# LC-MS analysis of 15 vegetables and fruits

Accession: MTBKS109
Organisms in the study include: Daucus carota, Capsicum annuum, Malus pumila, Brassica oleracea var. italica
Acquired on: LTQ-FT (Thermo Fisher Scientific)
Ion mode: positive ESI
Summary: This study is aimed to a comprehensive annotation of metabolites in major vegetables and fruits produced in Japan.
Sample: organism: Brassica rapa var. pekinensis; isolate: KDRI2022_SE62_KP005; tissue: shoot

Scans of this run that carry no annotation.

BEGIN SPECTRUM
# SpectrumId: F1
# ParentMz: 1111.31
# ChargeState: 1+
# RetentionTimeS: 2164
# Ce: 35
| m/z | Rel. Int. |
| :--- | :--- |
| 1069.05 | 999 |
END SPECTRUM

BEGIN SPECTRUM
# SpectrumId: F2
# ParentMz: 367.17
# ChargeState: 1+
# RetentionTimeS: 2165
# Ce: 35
| m/z | Rel. Int. |
| :--- | :--- |
| 202.96 | 999 |
| 321.13 | 178 |
| 264.19 | 134 |
| 156.86 | 77 |
| 161.87 | 77 |
| 192.15 | 71 |
| 246.08 | 61 |
| 349.22 | 56 |
| 143.96 | 49 |
| 275.17 | 44 |
END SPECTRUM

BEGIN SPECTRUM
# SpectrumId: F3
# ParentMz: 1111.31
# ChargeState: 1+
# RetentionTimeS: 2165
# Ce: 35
| m/z | Rel. Int. |
| :--- | :--- |
| 950.35 | 999 |
| 801.36 | 894 |
| 1044.99 | 487 |
| 1045.64 | 404 |
| 1053.54 | 248 |
END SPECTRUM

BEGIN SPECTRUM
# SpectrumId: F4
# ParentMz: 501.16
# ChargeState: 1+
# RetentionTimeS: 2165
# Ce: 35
| m/z | Rel. Int. |
| :--- | :--- |
| 176.92 | 999 |
| 339.07 | 643 |
| 321.10 | 180 |
| 144.95 | 76 |
END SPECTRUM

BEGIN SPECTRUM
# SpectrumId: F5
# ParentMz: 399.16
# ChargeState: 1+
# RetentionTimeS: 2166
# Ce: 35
| m/z | Rel. Int. |
| :--- | :--- |
| 237.04 | 999 |
| 162.93 | 696 |
| 130.96 | 317 |
| 201.01 | 133 |
| 218.96 | 101 |
| 160.87 | 69 |
| 205.02 | 45 |
END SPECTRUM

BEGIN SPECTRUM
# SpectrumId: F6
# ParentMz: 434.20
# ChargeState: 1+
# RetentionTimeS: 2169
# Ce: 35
| m/z | Rel. Int. |
| :--- | :--- |
| 399.13 | 999 |
| 255.10 | 457 |
| 398.51 | 351 |
| 237.05 | 319 |
| 416.41 | 212 |
| 425.29 | 105 |
| 388.93 | 95 |
| 393.43 | 66 |
| 386.14 | 48 |
| 374.16 | 42 |
END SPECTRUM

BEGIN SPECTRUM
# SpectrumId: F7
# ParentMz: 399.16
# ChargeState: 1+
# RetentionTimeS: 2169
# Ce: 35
| m/z | Rel. Int. |
| :--- | :--- |
| 236.93 | 999 |
| 163.00 | 757 |
| 130.98 | 256 |
| 219.07 | 118 |
| 201.08 | 104 |
| 160.96 | 56 |
| 205.11 | 34 |
END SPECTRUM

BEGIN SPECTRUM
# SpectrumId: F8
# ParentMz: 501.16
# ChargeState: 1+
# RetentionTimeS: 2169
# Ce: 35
| m/z | Rel. Int. |
| :--- | :--- |
| 176.91 | 999 |
| 339.09 | 923 |
| 321.02 | 226 |
| 455.19 | 80 |
| 483.13 | 47 |
| 237.05 | 45 |
| 144.95 | 42 |
| 195.02 | 42 |
| 318.32 | 36 |
| 336.22 | 35 |
END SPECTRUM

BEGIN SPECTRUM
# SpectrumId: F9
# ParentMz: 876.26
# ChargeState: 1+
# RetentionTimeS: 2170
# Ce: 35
| m/z | Rel. Int. |
| :--- | :--- |
| 652.91 | 999 |
| 532.00 | 835 |
| 530.90 | 768 |
| 369.06 | 641 |
| 651.62 | 433 |
| 859.10 | 400 |
| 715.07 | 258 |
| 520.38 | 197 |
| 369.97 | 195 |
| 784.32 | 178 |
END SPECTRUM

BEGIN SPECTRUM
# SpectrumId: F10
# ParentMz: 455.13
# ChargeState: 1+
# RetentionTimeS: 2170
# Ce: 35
| m/z | Rel. Int. |
| :--- | :--- |
| 437.22 | 999 |
| 425.34 | 797 |
| 292.15 | 311 |
| 229.14 | 240 |
| 293.24 | 240 |
| 429.56 | 213 |
| 418.68 | 178 |
| 436.41 | 162 |
| 324.23 | 140 |
| 393.35 | 124 |
END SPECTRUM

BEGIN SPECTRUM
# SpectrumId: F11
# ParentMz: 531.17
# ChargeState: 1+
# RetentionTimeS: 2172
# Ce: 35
| m/z | Rel. Int. |
| :--- | :--- |
| 369.11 | 999 |
| 206.99 | 177 |
| 351.10 | 39 |
END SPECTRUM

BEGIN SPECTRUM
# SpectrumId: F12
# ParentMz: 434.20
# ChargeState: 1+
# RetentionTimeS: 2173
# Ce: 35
| m/z | Rel. Int. |
| :--- | :--- |
| 399.10 | 999 |
| 416.23 | 226 |
| 255.07 | 184 |
| 398.35 | 170 |
| 236.98 | 150 |
| 389.44 | 60 |
| 388.71 | 53 |
| 429.33 | 41 |
| 425.04 | 40 |
| 415.26 | 40 |
END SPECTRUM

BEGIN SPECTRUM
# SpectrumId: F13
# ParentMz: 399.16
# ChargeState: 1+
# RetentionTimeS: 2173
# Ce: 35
| m/z | Rel. Int. |
| :--- | :--- |
| 236.96 | 999 |
| 162.99 | 779 |
| 130.99 | 250 |
| 219.06 | 148 |
| 201.04 | 129 |
| 160.99 | 39 |
END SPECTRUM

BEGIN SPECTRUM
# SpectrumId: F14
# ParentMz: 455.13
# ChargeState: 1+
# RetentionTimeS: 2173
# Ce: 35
| m/z | Rel. Int. |
| :--- | :--- |
| 437.01 | 999 |
| 425.15 | 475 |
| 437.68 | 208 |
| 324.27 | 205 |
| 406.83 | 193 |
| 442.84 | 180 |
| 293.21 | 174 |
| 374.04 | 167 |
| 404.41 | 142 |
| 346.65 | 137 |
END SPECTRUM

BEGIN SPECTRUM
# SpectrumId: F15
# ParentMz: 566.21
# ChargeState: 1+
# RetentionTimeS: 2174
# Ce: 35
| m/z | Rel. Int. |
| :--- | :--- |
| 225.00 | 999 |
| 207.00 | 498 |
| 548.21 | 325 |
| 530.99 | 298 |
| 368.99 | 86 |
| 542.41 | 81 |
| 548.93 | 58 |
| 529.97 | 57 |
| 477.18 | 55 |
| 446.94 | 45 |
END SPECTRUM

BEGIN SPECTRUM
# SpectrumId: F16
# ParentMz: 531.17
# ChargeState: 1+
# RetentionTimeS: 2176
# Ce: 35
| m/z | Rel. Int. |
| :--- | :--- |
| 369.10 | 999 |
| 206.98 | 171 |
| 351.10 | 37 |
END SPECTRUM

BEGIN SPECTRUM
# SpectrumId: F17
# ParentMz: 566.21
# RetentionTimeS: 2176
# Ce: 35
| m/z | Rel. Int. |
| :--- | :--- |
| 531.04 | 999 |
| 225.03 | 996 |
| 548.43 | 566 |
| 206.99 | 379 |
| 547.61 | 294 |
| 529.99 | 155 |
| 369.09 | 153 |
| 505.13 | 130 |
| 433.14 | 125 |
| 501.69 | 121 |
END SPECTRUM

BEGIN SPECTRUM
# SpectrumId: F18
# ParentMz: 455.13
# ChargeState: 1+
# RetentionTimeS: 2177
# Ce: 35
| m/z | Rel. Int. |
| :--- | :--- |
| 437.11 | 999 |
| 292.86 | 417 |
| 446.01 | 354 |
| 342.77 | 236 |
| 243.05 | 216 |
| 397.35 | 207 |
| 440.94 | 205 |
| 409.52 | 177 |
| 313.70 | 149 |
| 327.26 | 144 |
END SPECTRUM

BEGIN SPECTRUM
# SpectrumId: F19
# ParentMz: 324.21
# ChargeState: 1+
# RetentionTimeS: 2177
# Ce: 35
| m/z | Rel. Int. |
| :--- | :--- |
| 268.11 | 999 |
END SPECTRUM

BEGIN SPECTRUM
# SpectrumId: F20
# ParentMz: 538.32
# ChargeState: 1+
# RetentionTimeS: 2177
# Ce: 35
| m/z | Rel. Int. |
| :--- | :--- |
| 229.11 | 999 |
| 328.20 | 162 |
| 310.17 | 56 |
| 407.28 | 53 |
| 463.23 | 49 |
| 520.14 | 42 |
| 197.04 | 38 |
END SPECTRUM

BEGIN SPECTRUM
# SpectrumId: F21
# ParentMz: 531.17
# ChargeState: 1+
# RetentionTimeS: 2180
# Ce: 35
| m/z | Rel. Int. |
| :--- | :--- |
| 369.05 | 999 |
| 207.06 | 162 |
| 351.06 | 35 |
END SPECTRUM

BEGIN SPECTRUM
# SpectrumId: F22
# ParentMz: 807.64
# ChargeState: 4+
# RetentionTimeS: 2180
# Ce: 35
| m/z | Rel. Int. |
| :--- | :--- |
| 750.76 | 999 |
| 1000.66 | 353 |
| 1036.93 | 291 |
| 1003.99 | 94 |
| 746.26 | 73 |
| 720.99 | 61 |
| 777.98 | 56 |
| 960.84 | 55 |
| 935.29 | 36 |
| 751.87 | 36 |
END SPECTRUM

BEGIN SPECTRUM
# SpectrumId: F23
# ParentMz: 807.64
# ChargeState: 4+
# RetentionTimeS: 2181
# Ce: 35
| m/z | Rel. Int. |
| :--- | :--- |
| 750.82 | 999 |
| 1000.76 | 400 |
| 1037.12 | 214 |
| 1004.04 | 85 |
| 746.53 | 80 |
| 778.03 | 78 |
| 720.99 | 73 |
| 961.07 | 41 |
END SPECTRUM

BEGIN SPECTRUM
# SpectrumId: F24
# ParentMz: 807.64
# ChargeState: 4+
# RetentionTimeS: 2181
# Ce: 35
| m/z | Rel. Int. |
| :--- | :--- |
| 750.94 | 999 |
| 1000.90 | 382 |
| 1036.99 | 166 |
| 1037.63 | 94 |
| 746.51 | 67 |
| 721.15 | 67 |
| 1003.86 | 64 |
| 778.30 | 55 |
| 961.12 | 46 |
| 1004.59 | 37 |
END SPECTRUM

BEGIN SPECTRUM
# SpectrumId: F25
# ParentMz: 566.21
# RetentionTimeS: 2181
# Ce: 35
| m/z | Rel. Int. |
| :--- | :--- |
| 530.97 | 999 |
| 224.95 | 477 |
| 548.52 | 361 |
| 556.97 | 276 |
| 540.23 | 142 |
| 207.05 | 133 |
| 553.21 | 125 |
| 481.57 | 108 |
| 451.15 | 104 |
| 369.13 | 97 |
END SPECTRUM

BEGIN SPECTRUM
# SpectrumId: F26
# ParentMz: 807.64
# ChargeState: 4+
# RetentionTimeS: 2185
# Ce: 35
| m/z | Rel. Int. |
| :--- | :--- |
| 750.72 | 999 |
| 1000.67 | 299 |
| 1036.99 | 264 |
| 1004.07 | 96 |
| 778.06 | 77 |
| 746.39 | 70 |
| 721.05 | 61 |
| 935.22 | 54 |
| 960.93 | 48 |
| 994.82 | 37 |
END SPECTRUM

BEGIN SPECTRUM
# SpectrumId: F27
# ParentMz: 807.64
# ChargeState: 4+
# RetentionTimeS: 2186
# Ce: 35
| m/z | Rel. Int. |
| :--- | :--- |
| 750.85 | 999 |
| 1000.74 | 381 |
| 1037.12 | 285 |
| 746.38 | 97 |
| 1004.08 | 94 |
| 721.06 | 61 |
| 777.97 | 60 |
| 960.82 | 37 |
END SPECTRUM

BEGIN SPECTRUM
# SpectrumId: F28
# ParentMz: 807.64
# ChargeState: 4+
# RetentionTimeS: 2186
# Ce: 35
| m/z | Rel. Int. |
| :--- | :--- |
| 750.67 | 999 |
| 1000.46 | 380 |
| 1036.95 | 318 |
| 746.19 | 138 |
| 777.87 | 92 |
| 1003.84 | 86 |
| 935.28 | 59 |
| 720.96 | 46 |
| 960.76 | 41 |
| 1001.11 | 37 |
END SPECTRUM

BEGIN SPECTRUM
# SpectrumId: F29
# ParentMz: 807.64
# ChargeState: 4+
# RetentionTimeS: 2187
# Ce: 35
| m/z | Rel. Int. |
| :--- | :--- |
| 750.93 | 999 |
| 1000.84 | 434 |
| 1037.17 | 234 |
| 1004.16 | 90 |
| 746.48 | 61 |
| 961.12 | 56 |
| 721.22 | 54 |
| 778.12 | 54 |
| 968.38 | 37 |
END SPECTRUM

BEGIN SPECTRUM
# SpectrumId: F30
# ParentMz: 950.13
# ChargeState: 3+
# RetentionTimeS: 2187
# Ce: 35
| m/z | Rel. Int. |
| :--- | :--- |
| 1017.65 | 999 |
| 1302.66 | 770 |
| 1195.74 | 557 |
| 1302.05 | 541 |
| 1067.26 | 370 |
| 896.43 | 203 |
| 1131.11 | 183 |
| 966.97 | 137 |
| 967.58 | 118 |
| 796.32 | 110 |
END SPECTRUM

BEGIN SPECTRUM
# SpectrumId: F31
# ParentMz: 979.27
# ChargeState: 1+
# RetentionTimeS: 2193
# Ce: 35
| m/z | Rel. Int. |
| :--- | :--- |
| 960.22 | 999 |
| 808.68 | 973 |
| 600.48 | 886 |
| 659.46 | 866 |
| 817.28 | 737 |
| 880.45 | 694 |
| 678.26 | 658 |
| 920.75 | 626 |
| 696.56 | 552 |
| 617.13 | 543 |
END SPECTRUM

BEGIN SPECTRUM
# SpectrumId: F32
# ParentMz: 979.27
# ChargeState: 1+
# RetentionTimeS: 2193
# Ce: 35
| m/z | Rel. Int. |
| :--- | :--- |
| 961.90 | 999 |
| 922.77 | 566 |
| 960.49 | 397 |
| 830.43 | 240 |
| 548.38 | 235 |
| 388.96 | 230 |
| 731.30 | 222 |
| 695.50 | 191 |
| 784.46 | 177 |
| 873.27 | 162 |
END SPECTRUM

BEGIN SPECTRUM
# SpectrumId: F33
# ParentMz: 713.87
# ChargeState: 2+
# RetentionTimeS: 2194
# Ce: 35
| m/z | Rel. Int. |
| :--- | :--- |
| 579.34 | 999 |
| 1157.47 | 678 |
| 628.82 | 469 |
| 640.48 | 406 |
| 1164.53 | 294 |
| 847.12 | 168 |
| 761.38 | 149 |
| 674.25 | 143 |
| 965.43 | 138 |
| 579.98 | 137 |
END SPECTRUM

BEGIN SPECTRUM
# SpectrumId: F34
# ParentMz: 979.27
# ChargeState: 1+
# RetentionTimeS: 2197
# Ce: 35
| m/z | Rel. Int. |
| :--- | :--- |
| 880.75 | 999 |
| 899.45 | 784 |
| 817.32 | 780 |
| 873.26 | 661 |
| 926.10 | 547 |
| 904.91 | 528 |
| 887.28 | 479 |
| 306.14 | 446 |
| 962.18 | 383 |
| 776.42 | 377 |
END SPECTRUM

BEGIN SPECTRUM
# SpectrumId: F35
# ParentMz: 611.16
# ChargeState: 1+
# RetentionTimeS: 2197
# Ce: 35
| m/z | Rel. Int. |
| :--- | :--- |
| 449.01 | 999 |
| 287.06 | 265 |
END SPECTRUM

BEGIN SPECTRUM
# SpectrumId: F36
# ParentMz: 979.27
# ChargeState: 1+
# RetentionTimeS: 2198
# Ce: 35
| m/z | Rel. Int. |
| :--- | :--- |
| 968.34 | 999 |
| 960.86 | 568 |
| 970.70 | 498 |
| 830.56 | 477 |
| 850.60 | 423 |
| 540.55 | 394 |
| 963.18 | 315 |
| 962.54 | 306 |
| 811.61 | 298 |
| 875.42 | 269 |
END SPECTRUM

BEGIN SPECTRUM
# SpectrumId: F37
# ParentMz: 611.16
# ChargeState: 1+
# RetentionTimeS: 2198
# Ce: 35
| m/z | Rel. Int. |
| :--- | :--- |
| 450.04 | 999 |
| 449.03 | 305 |
| 288.15 | 205 |
| 287.05 | 163 |
END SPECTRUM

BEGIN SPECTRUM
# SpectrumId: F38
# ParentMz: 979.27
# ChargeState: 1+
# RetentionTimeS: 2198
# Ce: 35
| m/z | Rel. Int. |
| :--- | :--- |
| 893.42 | 999 |
| 702.33 | 757 |
| 937.21 | 671 |
| 346.08 | 652 |
| 966.30 | 573 |
| 887.93 | 444 |
| 715.42 | 424 |
| 931.56 | 330 |
| 827.35 | 307 |
| 890.37 | 305 |
END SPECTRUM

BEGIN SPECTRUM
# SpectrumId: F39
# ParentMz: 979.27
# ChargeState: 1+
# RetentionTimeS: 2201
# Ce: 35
| m/z | Rel. Int. |
| :--- | :--- |
| 961.57 | 999 |
| 960.62 | 518 |
| 913.47 | 424 |
| 895.58 | 414 |
| 488.21 | 394 |
| 969.57 | 283 |
| 943.34 | 282 |
| 761.03 | 271 |
| 925.53 | 260 |
| 922.42 | 247 |
END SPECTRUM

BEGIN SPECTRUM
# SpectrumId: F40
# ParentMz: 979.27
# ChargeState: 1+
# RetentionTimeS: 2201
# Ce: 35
| m/z | Rel. Int. |
| :--- | :--- |
| 914.48 | 999 |
| 961.50 | 937 |
| 887.35 | 459 |
| 812.59 | 392 |
| 813.32 | 344 |
| 865.16 | 317 |
| 880.58 | 309 |
| 851.32 | 290 |
| 750.07 | 285 |
| 904.83 | 265 |
END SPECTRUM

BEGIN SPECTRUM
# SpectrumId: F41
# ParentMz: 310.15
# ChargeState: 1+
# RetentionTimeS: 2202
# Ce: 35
| m/z | Rel. Int. |
| :--- | :--- |
| 145.84 | 999 |
| 99.88 | 113 |
| 264.05 | 90 |
| 292.10 | 75 |
| 104.91 | 43 |
END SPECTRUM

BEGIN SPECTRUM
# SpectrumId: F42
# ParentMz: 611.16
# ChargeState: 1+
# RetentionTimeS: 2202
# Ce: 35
| m/z | Rel. Int. |
| :--- | :--- |
| 450.05 | 999 |
| 449.08 | 315 |
| 288.08 | 196 |
| 287.00 | 125 |
END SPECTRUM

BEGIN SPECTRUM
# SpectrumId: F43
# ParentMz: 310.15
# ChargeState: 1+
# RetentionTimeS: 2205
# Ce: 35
| m/z | Rel. Int. |
| :--- | :--- |
| 145.88 | 999 |
| 99.83 | 114 |
| 264.07 | 100 |
| 292.17 | 81 |
| 104.87 | 50 |
END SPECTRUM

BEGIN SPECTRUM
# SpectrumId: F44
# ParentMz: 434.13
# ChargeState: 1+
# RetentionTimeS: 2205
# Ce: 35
| m/z | Rel. Int. |
| :--- | :--- |
| 380.77 | 999 |
| 416.69 | 983 |
| 399.10 | 408 |
| 248.89 | 249 |
| 230.82 | 236 |
| 363.01 | 231 |
| 415.28 | 85 |
| 415.90 | 67 |
| 168.97 | 64 |
| 248.18 | 50 |
END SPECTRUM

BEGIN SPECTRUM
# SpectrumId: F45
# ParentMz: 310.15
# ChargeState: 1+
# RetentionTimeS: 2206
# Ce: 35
| m/z | Rel. Int. |
| :--- | :--- |
| 145.84 | 999 |
| 146.85 | 538 |
| 265.17 | 140 |
| 99.89 | 117 |
| 293.24 | 114 |
| 100.88 | 51 |
| 104.85 | 45 |
| 143.85 | 32 |
END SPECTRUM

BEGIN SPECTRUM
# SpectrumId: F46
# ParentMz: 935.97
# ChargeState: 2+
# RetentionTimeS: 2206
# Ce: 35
| m/z | Rel. Int. |
| :--- | :--- |
| 827.07 | 999 |
| 876.54 | 944 |
| 820.07 | 892 |
| 777.54 | 337 |
| 867.35 | 313 |
| 867.99 | 239 |
| 817.87 | 235 |
| 818.51 | 168 |
| 884.34 | 168 |
| 768.45 | 113 |
END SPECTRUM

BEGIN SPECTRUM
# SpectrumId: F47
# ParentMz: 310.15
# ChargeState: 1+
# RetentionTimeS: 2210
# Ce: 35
| m/z | Rel. Int. |
| :--- | :--- |
| 145.90 | 999 |
| 99.77 | 107 |
| 264.16 | 94 |
| 292.18 | 86 |
| 104.85 | 38 |
END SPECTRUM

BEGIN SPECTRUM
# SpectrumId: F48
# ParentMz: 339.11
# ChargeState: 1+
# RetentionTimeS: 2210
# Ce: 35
| m/z | Rel. Int. |
| :--- | :--- |
| 146.91 | 999 |
END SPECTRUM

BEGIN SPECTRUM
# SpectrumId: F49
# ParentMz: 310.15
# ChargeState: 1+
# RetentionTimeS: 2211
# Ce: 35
| m/z | Rel. Int. |
| :--- | :--- |
| 145.87 | 999 |
| 146.88 | 460 |
| 265.17 | 134 |
| 99.90 | 115 |
| 293.22 | 92 |
| 100.81 | 45 |
| 104.84 | 38 |
| 264.17 | 35 |
END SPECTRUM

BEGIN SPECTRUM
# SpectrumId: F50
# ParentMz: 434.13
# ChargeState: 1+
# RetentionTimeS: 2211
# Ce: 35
| m/z | Rel. Int. |
| :--- | :--- |
| 416.60 | 999 |
| 380.91 | 841 |
| 398.96 | 403 |
| 230.90 | 221 |
| 363.05 | 221 |
| 248.92 | 220 |
| 380.30 | 94 |
| 415.42 | 94 |
| 169.02 | 51 |
| 393.12 | 41 |
END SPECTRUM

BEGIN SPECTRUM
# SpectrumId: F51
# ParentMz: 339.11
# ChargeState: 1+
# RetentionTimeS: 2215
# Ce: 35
| m/z | Rel. Int. |
| :--- | :--- |
| 146.89 | 999 |
END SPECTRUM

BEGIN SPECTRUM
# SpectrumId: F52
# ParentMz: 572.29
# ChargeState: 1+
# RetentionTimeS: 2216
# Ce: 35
| m/z | Rel. Int. |
| :--- | :--- |
| 344.11 | 999 |
| 425.17 | 145 |
| 197.02 | 80 |
| 554.14 | 60 |
END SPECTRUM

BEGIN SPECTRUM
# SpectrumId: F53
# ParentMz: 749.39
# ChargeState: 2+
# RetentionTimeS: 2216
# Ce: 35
| m/z | Rel. Int. |
| :--- | :--- |
| 1157.41 | 999 |
| 1235.52 | 320 |
| 675.79 | 287 |
| 628.87 | 163 |
| 1036.26 | 143 |
| 579.33 | 137 |
| 341.15 | 125 |
| 1164.46 | 120 |
| 462.33 | 113 |
| 808.34 | 111 |
END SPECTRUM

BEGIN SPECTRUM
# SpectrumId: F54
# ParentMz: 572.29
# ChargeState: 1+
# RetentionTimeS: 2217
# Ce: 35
| m/z | Rel. Int. |
| :--- | :--- |
| 344.16 | 999 |
| 345.17 | 200 |
| 425.09 | 135 |
| 554.14 | 95 |
| 197.01 | 60 |
END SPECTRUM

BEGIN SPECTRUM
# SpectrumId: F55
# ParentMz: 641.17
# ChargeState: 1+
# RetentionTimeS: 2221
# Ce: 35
| m/z | Rel. Int. |
| :--- | :--- |
| 479.03 | 999 |
| 317.10 | 249 |
END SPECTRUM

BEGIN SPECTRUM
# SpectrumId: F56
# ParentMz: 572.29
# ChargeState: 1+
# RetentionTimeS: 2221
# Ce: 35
| m/z | Rel. Int. |
| :--- | :--- |
| 344.17 | 999 |
| 425.16 | 139 |
| 197.04 | 78 |
| 554.17 | 71 |
END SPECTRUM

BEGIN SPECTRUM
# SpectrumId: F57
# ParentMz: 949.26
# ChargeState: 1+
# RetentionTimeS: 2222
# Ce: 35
| m/z | Rel. Int. |
| :--- | :--- |
| 446.03 | 999 |
| 440.44 | 974 |
| 931.63 | 941 |
| 861.39 | 837 |
| 882.62 | 724 |
| 635.07 | 482 |
| 930.23 | 465 |
| 589.64 | 462 |
| 761.99 | 455 |
| 544.66 | 455 |
END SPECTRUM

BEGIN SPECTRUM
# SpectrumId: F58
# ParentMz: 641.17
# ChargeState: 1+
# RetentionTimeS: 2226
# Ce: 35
| m/z | Rel. Int. |
| :--- | :--- |
| 479.06 | 999 |
| 317.06 | 264 |
END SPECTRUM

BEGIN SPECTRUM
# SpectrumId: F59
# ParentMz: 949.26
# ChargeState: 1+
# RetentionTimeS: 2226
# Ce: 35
| m/z | Rel. Int. |
| :--- | :--- |
| 568.87 | 999 |
| 928.18 | 638 |
| 919.23 | 369 |
| 931.51 | 341 |
| 913.14 | 296 |
| 339.95 | 197 |
| 558.16 | 150 |
| 624.68 | 140 |
| 355.98 | 132 |
| 786.89 | 130 |
END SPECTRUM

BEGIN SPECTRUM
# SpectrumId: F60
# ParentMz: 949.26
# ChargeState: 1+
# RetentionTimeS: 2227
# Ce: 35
| m/z | Rel. Int. |
| :--- | :--- |
| 916.81 | 999 |
| 907.00 | 983 |
| 900.49 | 854 |
| 891.40 | 639 |
| 297.14 | 590 |
| 599.68 | 479 |
| 626.42 | 429 |
END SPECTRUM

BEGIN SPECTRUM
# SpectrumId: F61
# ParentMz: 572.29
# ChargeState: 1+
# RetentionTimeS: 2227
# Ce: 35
| m/z | Rel. Int. |
| :--- | :--- |
| 344.23 | 999 |
| 425.13 | 148 |
| 197.06 | 69 |
| 554.28 | 59 |
| 407.19 | 32 |
END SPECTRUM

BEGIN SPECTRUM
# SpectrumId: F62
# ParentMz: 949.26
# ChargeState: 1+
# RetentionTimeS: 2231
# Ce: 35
| m/z | Rel. Int. |
| :--- | :--- |
| 936.94 | 999 |
| 919.99 | 296 |
| 676.40 | 274 |
| 858.88 | 241 |
| 903.41 | 187 |
| 446.63 | 148 |
| 938.84 | 129 |
| 428.44 | 120 |
| 590.87 | 120 |
| 933.31 | 101 |
END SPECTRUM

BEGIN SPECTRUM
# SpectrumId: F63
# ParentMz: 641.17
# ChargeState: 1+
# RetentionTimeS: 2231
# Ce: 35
| m/z | Rel. Int. |
| :--- | :--- |
| 479.06 | 999 |
| 317.14 | 222 |
END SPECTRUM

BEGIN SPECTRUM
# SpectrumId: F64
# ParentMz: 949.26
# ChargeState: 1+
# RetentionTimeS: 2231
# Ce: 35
| m/z | Rel. Int. |
| :--- | :--- |
| 863.90 | 999 |
| 876.35 | 853 |
| 475.67 | 578 |
| 787.10 | 439 |
| 904.93 | 430 |
| 529.40 | 422 |
| 724.27 | 381 |
| 938.11 | 358 |
| 612.38 | 286 |
| 705.15 | 254 |
END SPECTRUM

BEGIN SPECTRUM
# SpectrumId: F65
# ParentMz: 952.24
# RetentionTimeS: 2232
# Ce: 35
| m/z | Rel. Int. |
| :--- | :--- |
| 935.72 | 999 |
| 940.39 | 704 |
| 933.22 | 329 |
| 911.24 | 294 |
| 906.44 | 293 |
| 937.45 | 274 |
| 927.73 | 265 |
| 922.96 | 249 |
| 924.95 | 245 |
| 939.44 | 228 |
END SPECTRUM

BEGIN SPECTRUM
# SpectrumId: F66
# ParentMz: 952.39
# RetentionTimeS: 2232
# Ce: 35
| m/z | Rel. Int. |
| :--- | :--- |
| 923.01 | 999 |
| 927.73 | 925 |
| 936.29 | 704 |
| 930.85 | 562 |
| 941.71 | 559 |
| 911.25 | 552 |
| 938.48 | 549 |
| 937.33 | 529 |
| 940.94 | 475 |
| 940.12 | 464 |
END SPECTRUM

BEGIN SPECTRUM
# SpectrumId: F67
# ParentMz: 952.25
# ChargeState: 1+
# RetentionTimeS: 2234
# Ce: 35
| m/z | Rel. Int. |
| :--- | :--- |
| 928.13 | 999 |
| 935.89 | 811 |
| 911.45 | 789 |
| 932.99 | 497 |
| 939.01 | 477 |
| 921.93 | 457 |
| 940.66 | 434 |
| 927.05 | 412 |
| 917.44 | 395 |
| 924.17 | 357 |
END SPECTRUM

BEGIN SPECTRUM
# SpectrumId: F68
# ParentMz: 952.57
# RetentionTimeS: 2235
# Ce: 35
| m/z | Rel. Int. |
| :--- | :--- |
| 922.68 | 999 |
| 940.40 | 957 |
| 936.16 | 893 |
| 932.99 | 851 |
| 941.57 | 818 |
| 939.19 | 780 |
| 906.80 | 719 |
| 911.22 | 701 |
| 935.35 | 658 |
| 929.72 | 626 |
END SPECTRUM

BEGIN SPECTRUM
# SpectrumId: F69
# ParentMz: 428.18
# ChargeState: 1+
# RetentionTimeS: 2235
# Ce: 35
| m/z | Rel. Int. |
| :--- | :--- |
| 392.95 | 999 |
| 375.08 | 98 |
| 356.99 | 57 |
END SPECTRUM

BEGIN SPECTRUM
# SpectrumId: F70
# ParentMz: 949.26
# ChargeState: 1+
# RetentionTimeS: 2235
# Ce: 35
| m/z | Rel. Int. |
| :--- | :--- |
| 933.12 | 999 |
| 925.10 | 915 |
| 715.72 | 521 |
| 926.91 | 264 |
| 901.05 | 247 |
| 406.02 | 216 |
| 864.27 | 191 |
| 618.11 | 191 |
| 704.92 | 128 |
| 788.17 | 87 |
END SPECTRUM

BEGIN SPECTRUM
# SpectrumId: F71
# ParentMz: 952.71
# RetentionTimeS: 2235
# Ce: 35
| m/z | Rel. Int. |
| :--- | :--- |
| 935.68 | 999 |
| 927.94 | 838 |
| 941.48 | 694 |
| 923.12 | 676 |
| 931.18 | 623 |
| 932.41 | 618 |
| 939.47 | 553 |
| 938.49 | 492 |
| 937.51 | 458 |
| 924.55 | 434 |
END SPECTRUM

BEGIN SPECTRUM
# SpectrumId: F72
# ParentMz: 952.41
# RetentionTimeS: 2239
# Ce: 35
| m/z | Rel. Int. |
| :--- | :--- |
| 939.01 | 999 |
| 931.34 | 994 |
| 935.76 | 986 |
| 924.65 | 948 |
| 941.33 | 869 |
| 922.65 | 792 |
| 911.31 | 772 |
| 927.94 | 703 |
| 925.76 | 619 |
| 940.25 | 610 |
END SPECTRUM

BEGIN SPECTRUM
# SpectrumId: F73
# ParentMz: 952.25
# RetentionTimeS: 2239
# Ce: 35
| m/z | Rel. Int. |
| :--- | :--- |
| 936.01 | 999 |
| 938.69 | 955 |
| 911.30 | 834 |
| 930.47 | 697 |
| 933.00 | 645 |
| 928.36 | 616 |
| 940.53 | 603 |
| 925.00 | 598 |
| 941.82 | 551 |
| 906.87 | 524 |
END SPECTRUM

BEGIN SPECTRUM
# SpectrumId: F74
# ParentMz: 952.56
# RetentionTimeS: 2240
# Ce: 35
| m/z | Rel. Int. |
| :--- | :--- |
| 938.93 | 999 |
| 935.67 | 607 |
| 930.53 | 583 |
| 931.14 | 519 |
| 933.03 | 513 |
| 927.18 | 475 |
| 928.09 | 455 |
| 908.57 | 410 |
| 922.85 | 354 |
| 940.86 | 347 |
END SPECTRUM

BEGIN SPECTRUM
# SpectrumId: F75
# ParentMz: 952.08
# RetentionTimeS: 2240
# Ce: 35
| m/z | Rel. Int. |
| :--- | :--- |
| 935.51 | 999 |
| 928.06 | 962 |
| 924.81 | 701 |
| 923.23 | 662 |
| 930.23 | 647 |
| 911.31 | 603 |
| 938.52 | 569 |
| 937.51 | 534 |
| 940.21 | 490 |
| 906.79 | 412 |
END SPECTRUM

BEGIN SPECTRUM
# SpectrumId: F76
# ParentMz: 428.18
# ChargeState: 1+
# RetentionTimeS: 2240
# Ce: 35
| m/z | Rel. Int. |
| :--- | :--- |
| 393.01 | 999 |
| 374.99 | 95 |
| 357.10 | 48 |
END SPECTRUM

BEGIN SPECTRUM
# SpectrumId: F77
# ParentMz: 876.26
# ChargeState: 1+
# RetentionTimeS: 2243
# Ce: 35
| m/z | Rel. Int. |
| :--- | :--- |
| 531.11 | 999 |
| 369.06 | 544 |
| 350.96 | 172 |
| 530.47 | 130 |
| 652.11 | 80 |
| 818.90 | 40 |
| 489.85 | 32 |
| 345.69 | 30 |
END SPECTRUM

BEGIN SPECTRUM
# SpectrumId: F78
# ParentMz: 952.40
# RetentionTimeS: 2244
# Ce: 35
| m/z | Rel. Int. |
| :--- | :--- |
| 935.92 | 999 |
| 939.10 | 929 |
| 931.01 | 764 |
| 911.27 | 672 |
| 927.85 | 654 |
| 906.71 | 640 |
| 938.14 | 587 |
| 933.01 | 540 |
| 937.15 | 538 |
| 930.03 | 510 |
END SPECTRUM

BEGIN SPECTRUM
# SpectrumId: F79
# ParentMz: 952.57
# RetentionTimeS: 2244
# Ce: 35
| m/z | Rel. Int. |
| :--- | :--- |
| 935.85 | 999 |
| 931.03 | 779 |
| 940.07 | 563 |
| 911.58 | 558 |
| 923.09 | 521 |
| 921.85 | 501 |
| 938.83 | 478 |
| 941.08 | 458 |
| 933.33 | 444 |
| 928.41 | 391 |
END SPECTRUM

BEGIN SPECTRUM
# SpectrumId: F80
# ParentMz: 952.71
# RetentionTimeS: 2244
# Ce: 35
| m/z | Rel. Int. |
| :--- | :--- |
| 938.94 | 999 |
| 922.77 | 936 |
| 941.73 | 868 |
| 939.97 | 783 |
| 920.19 | 775 |
| 906.42 | 760 |
| 911.25 | 742 |
| 930.88 | 690 |
| 935.94 | 659 |
| 925.00 | 610 |
END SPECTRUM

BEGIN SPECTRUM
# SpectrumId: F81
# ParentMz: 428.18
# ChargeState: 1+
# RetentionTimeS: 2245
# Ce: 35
| m/z | Rel. Int. |
| :--- | :--- |
| 393.05 | 999 |
| 374.95 | 121 |
| 356.99 | 61 |
| 410.46 | 39 |
END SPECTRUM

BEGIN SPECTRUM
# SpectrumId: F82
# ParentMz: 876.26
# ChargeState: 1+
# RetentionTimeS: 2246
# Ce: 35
| m/z | Rel. Int. |
| :--- | :--- |
| 530.92 | 999 |
| 368.98 | 523 |
| 351.01 | 137 |
| 652.12 | 62 |
| 345.92 | 31 |
END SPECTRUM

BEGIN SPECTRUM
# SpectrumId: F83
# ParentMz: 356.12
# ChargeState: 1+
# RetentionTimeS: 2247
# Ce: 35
| m/z | Rel. Int. |
| :--- | :--- |
| 193.92 | 999 |
| 175.94 | 150 |
| 164.02 | 105 |
| 162.92 | 94 |
| 338.19 | 34 |
END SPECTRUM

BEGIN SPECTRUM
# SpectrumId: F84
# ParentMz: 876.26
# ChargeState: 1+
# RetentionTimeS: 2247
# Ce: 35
| m/z | Rel. Int. |
| :--- | :--- |
| 530.94 | 999 |
| 532.08 | 867 |
| 369.03 | 631 |
| 370.07 | 407 |
| 351.02 | 256 |
| 653.28 | 86 |
| 352.22 | 71 |
| 320.82 | 47 |
| 740.23 | 43 |
| 439.01 | 41 |
END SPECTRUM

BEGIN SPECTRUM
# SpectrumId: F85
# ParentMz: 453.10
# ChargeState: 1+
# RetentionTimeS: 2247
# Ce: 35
| m/z | Rel. Int. |
| :--- | :--- |
| 423.16 | 999 |
| 435.13 | 208 |
| 422.31 | 104 |
| 396.47 | 90 |
| 405.20 | 39 |
| 406.84 | 39 |
| 436.12 | 38 |
| 306.23 | 36 |
| 441.71 | 33 |
| 389.73 | 30 |
END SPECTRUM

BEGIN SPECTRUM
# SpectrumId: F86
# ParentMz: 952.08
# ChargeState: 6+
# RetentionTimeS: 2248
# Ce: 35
| m/z | Rel. Int. |
| :--- | :--- |
| 1094.80 | 999 |
| 1093.79 | 882 |
| 1112.78 | 845 |
| 1090.34 | 837 |
| 1071.81 | 710 |
| 1087.80 | 688 |
| 1091.26 | 659 |
| 927.90 | 639 |
| 1113.61 | 628 |
| 935.90 | 545 |
END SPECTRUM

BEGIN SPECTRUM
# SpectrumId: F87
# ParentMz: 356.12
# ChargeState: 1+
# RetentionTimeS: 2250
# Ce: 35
| m/z | Rel. Int. |
| :--- | :--- |
| 193.93 | 999 |
| 176.03 | 169 |
| 162.94 | 53 |
| 164.03 | 42 |
END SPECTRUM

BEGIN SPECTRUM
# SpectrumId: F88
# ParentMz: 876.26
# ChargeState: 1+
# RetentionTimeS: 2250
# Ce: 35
| m/z | Rel. Int. |
| :--- | :--- |
| 531.02 | 999 |
| 369.02 | 502 |
| 351.10 | 118 |
| 652.13 | 55 |
END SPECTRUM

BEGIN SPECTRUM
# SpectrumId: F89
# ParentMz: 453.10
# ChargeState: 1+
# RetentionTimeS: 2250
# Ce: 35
| m/z | Rel. Int. |
| :--- | :--- |
| 422.94 | 999 |
| 435.13 | 203 |
| 405.06 | 71 |
| 404.35 | 49 |
| 443.47 | 38 |
| 433.69 | 37 |
END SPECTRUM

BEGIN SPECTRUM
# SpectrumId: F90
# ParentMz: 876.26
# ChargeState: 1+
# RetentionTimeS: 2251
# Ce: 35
| m/z | Rel. Int. |
| :--- | :--- |
| 530.94 | 999 |
| 531.99 | 970 |
| 368.96 | 700 |
| 370.02 | 384 |
| 351.03 | 215 |
| 652.15 | 84 |
| 352.08 | 65 |
| 653.10 | 63 |
| 831.70 | 60 |
| 802.13 | 38 |
END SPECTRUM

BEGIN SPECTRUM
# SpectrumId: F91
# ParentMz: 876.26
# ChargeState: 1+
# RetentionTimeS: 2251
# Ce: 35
| m/z | Rel. Int. |
| :--- | :--- |
| 716.14 | 999 |
| 530.98 | 974 |
| 531.98 | 607 |
| 369.02 | 559 |
| 533.04 | 524 |
| 371.05 | 294 |
| 370.00 | 229 |
| 351.14 | 153 |
| 862.74 | 122 |
| 351.98 | 94 |
END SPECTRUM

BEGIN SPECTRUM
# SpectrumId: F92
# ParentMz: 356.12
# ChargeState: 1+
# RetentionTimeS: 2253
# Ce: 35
| m/z | Rel. Int. |
| :--- | :--- |
| 193.93 | 999 |
| 175.89 | 151 |
END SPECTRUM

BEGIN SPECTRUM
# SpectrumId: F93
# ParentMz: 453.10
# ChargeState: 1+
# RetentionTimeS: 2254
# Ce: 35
| m/z | Rel. Int. |
| :--- | :--- |
| 423.05 | 999 |
| 435.11 | 164 |
| 405.40 | 101 |
| 422.26 | 92 |
| 436.15 | 53 |
| 444.24 | 47 |
| 355.90 | 46 |
| 291.05 | 46 |
| 331.17 | 43 |
| 433.63 | 31 |
END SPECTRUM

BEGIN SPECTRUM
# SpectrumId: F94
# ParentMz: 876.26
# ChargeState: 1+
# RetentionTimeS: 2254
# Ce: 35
| m/z | Rel. Int. |
| :--- | :--- |
| 530.95 | 999 |
| 532.11 | 908 |
| 369.01 | 532 |
| 370.05 | 317 |
| 350.93 | 134 |
| 352.10 | 99 |
| 652.05 | 66 |
| 732.11 | 51 |
| 653.12 | 51 |
| 761.31 | 40 |
END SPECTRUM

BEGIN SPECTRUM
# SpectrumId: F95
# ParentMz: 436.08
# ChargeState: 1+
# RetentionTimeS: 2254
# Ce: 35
| m/z | Rel. Int. |
| :--- | :--- |
| 355.94 | 999 |
| 391.03 | 920 |
| 193.82 | 601 |
| 417.13 | 330 |
| 418.42 | 323 |
| 427.03 | 240 |
| 371.54 | 196 |
| 306.25 | 181 |
| 400.24 | 177 |
| 146.84 | 155 |
END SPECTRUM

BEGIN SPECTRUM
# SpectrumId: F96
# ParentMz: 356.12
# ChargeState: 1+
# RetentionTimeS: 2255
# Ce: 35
| m/z | Rel. Int. |
| :--- | :--- |
| 195.03 | 999 |
| 193.99 | 766 |
| 177.04 | 167 |
| 176.08 | 166 |
| 338.90 | 113 |
| 162.84 | 70 |
| 318.02 | 48 |
| 347.78 | 42 |
| 272.99 | 39 |
| 349.15 | 37 |
END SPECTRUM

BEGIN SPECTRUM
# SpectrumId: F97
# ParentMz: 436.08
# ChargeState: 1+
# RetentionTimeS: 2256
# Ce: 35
| m/z | Rel. Int. |
| :--- | :--- |
| 355.75 | 999 |
| 390.44 | 546 |
| 391.22 | 459 |
| 193.99 | 370 |
| 417.09 | 276 |
| 418.36 | 269 |
| 419.18 | 197 |
| 424.30 | 184 |
| 306.10 | 175 |
| 205.13 | 168 |
END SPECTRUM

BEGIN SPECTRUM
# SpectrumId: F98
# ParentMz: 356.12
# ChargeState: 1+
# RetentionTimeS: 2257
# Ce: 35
| m/z | Rel. Int. |
| :--- | :--- |
| 194.99 | 999 |
| 193.90 | 565 |
| 177.01 | 240 |
| 339.17 | 94 |
| 175.91 | 87 |
| 164.95 | 31 |
| 340.30 | 31 |
END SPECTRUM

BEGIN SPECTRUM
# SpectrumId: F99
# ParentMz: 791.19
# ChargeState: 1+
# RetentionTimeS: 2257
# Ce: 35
| m/z | Rel. Int. |
| :--- | :--- |
| 740.03 | 999 |
| 764.76 | 834 |
| 542.99 | 754 |
| 631.96 | 618 |
| 670.31 | 618 |
| 570.62 | 593 |
| 331.31 | 553 |
| 645.16 | 514 |
| 684.17 | 371 |
| 703.55 | 369 |
END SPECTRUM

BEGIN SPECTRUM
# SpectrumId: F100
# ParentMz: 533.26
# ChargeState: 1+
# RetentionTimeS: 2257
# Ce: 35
| m/z | Rel. Int. |
| :--- | :--- |
| 503.26 | 999 |
| 515.21 | 380 |
END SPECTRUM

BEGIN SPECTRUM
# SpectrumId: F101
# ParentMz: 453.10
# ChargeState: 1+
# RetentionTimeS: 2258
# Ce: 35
| m/z | Rel. Int. |
| :--- | :--- |
| 424.07 | 999 |
| 436.10 | 462 |
| 290.82 | 347 |
| 330.79 | 203 |
| 396.44 | 154 |
| 445.69 | 135 |
| 292.18 | 123 |
| 406.13 | 114 |
| 407.95 | 112 |
| 411.39 | 109 |
END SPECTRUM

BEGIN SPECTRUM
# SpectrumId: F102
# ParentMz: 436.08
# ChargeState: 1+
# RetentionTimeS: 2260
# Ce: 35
| m/z | Rel. Int. |
| :--- | :--- |
| 355.95 | 999 |
| 418.17 | 416 |
| 391.32 | 384 |
| 390.70 | 356 |
| 306.13 | 264 |
| 194.04 | 229 |
| 419.13 | 205 |
| 417.02 | 169 |
| 430.09 | 164 |
| 284.38 | 96 |
END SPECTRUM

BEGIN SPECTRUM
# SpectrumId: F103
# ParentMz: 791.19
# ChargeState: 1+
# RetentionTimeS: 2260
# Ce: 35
| m/z | Rel. Int. |
| :--- | :--- |
| 572.87 | 999 |
| 713.17 | 841 |
| 508.17 | 732 |
| 782.30 | 673 |
| 662.34 | 609 |
| 741.99 | 536 |
| 685.47 | 530 |
| 542.00 | 506 |
| 553.29 | 448 |
| 621.82 | 409 |
END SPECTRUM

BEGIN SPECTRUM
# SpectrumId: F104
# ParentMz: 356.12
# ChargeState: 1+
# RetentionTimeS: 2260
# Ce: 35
| m/z | Rel. Int. |
| :--- | :--- |
| 194.93 | 999 |
| 193.95 | 771 |
| 177.02 | 302 |
| 176.02 | 162 |
| 339.21 | 95 |
| 350.64 | 54 |
| 145.00 | 40 |
| 163.11 | 33 |
| 259.09 | 31 |
END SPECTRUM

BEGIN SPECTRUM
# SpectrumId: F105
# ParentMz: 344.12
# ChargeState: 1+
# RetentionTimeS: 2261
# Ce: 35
| m/z | Rel. Int. |
| :--- | :--- |
| 181.92 | 999 |
| 104.93 | 36 |
END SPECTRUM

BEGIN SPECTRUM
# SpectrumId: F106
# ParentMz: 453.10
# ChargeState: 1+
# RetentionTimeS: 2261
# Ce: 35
| m/z | Rel. Int. |
| :--- | :--- |
| 424.15 | 999 |
| 436.30 | 539 |
| 356.99 | 299 |
| 408.03 | 215 |
| 437.15 | 211 |
| 396.00 | 208 |
| 435.32 | 205 |
| 445.51 | 178 |
| 291.23 | 159 |
| 290.40 | 107 |
END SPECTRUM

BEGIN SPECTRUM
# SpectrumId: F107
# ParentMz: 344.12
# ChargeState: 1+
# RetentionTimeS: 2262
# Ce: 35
| m/z | Rel. Int. |
| :--- | :--- |
| 182.00 | 999 |
| 104.92 | 47 |
END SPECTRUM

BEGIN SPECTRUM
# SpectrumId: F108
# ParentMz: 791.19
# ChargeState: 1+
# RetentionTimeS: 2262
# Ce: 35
| m/z | Rel. Int. |
| :--- | :--- |
| 732.81 | 999 |
| 722.83 | 822 |
| 304.39 | 547 |
| 729.49 | 387 |
| 627.19 | 334 |
| 608.37 | 317 |
| 597.59 | 316 |
| 774.53 | 263 |
| 442.39 | 236 |
| 296.22 | 148 |
END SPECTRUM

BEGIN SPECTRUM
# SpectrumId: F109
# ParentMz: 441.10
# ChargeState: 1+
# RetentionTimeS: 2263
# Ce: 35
| m/z | Rel. Int. |
| :--- | :--- |
| 367.90 | 999 |
| 359.50 | 652 |
| 385.25 | 481 |
| 377.38 | 358 |
| 423.38 | 334 |
| 409.15 | 319 |
| 379.24 | 288 |
| 352.26 | 251 |
| 179.20 | 243 |
| 293.95 | 237 |
END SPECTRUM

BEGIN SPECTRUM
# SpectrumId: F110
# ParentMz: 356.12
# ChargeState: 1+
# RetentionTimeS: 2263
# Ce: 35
| m/z | Rel. Int. |
| :--- | :--- |
| 195.92 | 999 |
| 178.00 | 165 |
| 195.17 | 145 |
| 193.96 | 115 |
| 340.11 | 53 |
END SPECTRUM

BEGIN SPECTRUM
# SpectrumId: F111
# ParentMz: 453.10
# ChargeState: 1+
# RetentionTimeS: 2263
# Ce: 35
| m/z | Rel. Int. |
| :--- | :--- |
| 424.01 | 999 |
| 444.52 | 744 |
| 436.73 | 506 |
| 436.01 | 286 |
| 447.51 | 245 |
| 371.13 | 225 |
| 291.32 | 206 |
| 365.03 | 160 |
| 220.26 | 153 |
| 222.02 | 128 |
END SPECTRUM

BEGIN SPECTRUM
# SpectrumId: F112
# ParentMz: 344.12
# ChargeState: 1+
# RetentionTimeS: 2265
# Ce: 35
| m/z | Rel. Int. |
| :--- | :--- |
| 181.94 | 999 |
| 104.92 | 33 |
END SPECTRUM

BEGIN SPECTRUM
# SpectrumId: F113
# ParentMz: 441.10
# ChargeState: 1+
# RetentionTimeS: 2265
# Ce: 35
| m/z | Rel. Int. |
| :--- | :--- |
| 297.10 | 999 |
| 405.13 | 991 |
| 344.16 | 940 |
| 428.78 | 641 |
| 377.23 | 591 |
| 380.84 | 534 |
| 273.77 | 472 |
| 292.36 | 406 |
| 313.23 | 394 |
| 205.22 | 393 |
END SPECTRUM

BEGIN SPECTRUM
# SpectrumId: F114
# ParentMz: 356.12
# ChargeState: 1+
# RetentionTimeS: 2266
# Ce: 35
| m/z | Rel. Int. |
| :--- | :--- |
| 195.93 | 999 |
| 177.99 | 199 |
| 195.08 | 134 |
| 193.93 | 128 |
| 340.19 | 41 |
END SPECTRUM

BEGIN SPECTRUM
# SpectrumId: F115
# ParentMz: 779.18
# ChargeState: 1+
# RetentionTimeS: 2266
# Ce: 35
| m/z | Rel. Int. |
| :--- | :--- |
| 606.90 | 999 |
| 501.25 | 650 |
| 638.73 | 551 |
| 761.05 | 432 |
| 500.02 | 431 |
| 325.36 | 396 |
| 476.25 | 388 |
| 760.26 | 383 |
| 482.52 | 339 |
| 583.32 | 310 |
END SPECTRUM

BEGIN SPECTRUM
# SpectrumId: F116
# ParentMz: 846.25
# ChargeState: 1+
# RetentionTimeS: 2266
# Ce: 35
| m/z | Rel. Int. |
| :--- | :--- |
| 501.01 | 999 |
| 339.07 | 806 |
| 530.92 | 210 |
| 321.10 | 126 |
| 621.99 | 113 |
| 369.12 | 94 |
| 801.55 | 76 |
| 788.28 | 49 |
| 694.43 | 47 |
| 766.74 | 40 |
END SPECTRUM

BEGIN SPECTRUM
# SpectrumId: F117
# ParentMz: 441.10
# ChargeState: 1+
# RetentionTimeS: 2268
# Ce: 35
| m/z | Rel. Int. |
| :--- | :--- |
| 367.92 | 999 |
| 423.04 | 730 |
| 424.13 | 362 |
| 357.79 | 309 |
| 296.96 | 283 |
| 310.29 | 248 |
| 193.09 | 195 |
| 280.12 | 194 |
| 279.45 | 188 |
| 343.89 | 176 |
END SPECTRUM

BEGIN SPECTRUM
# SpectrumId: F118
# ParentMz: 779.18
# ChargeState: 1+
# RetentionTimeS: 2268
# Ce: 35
| m/z | Rel. Int. |
| :--- | :--- |
| 691.81 | 999 |
| 740.86 | 629 |
| 685.18 | 580 |
| 732.33 | 484 |
| 604.52 | 472 |
| 655.59 | 421 |
| 618.80 | 327 |
| 482.27 | 311 |
| 712.15 | 294 |
| 751.46 | 252 |
END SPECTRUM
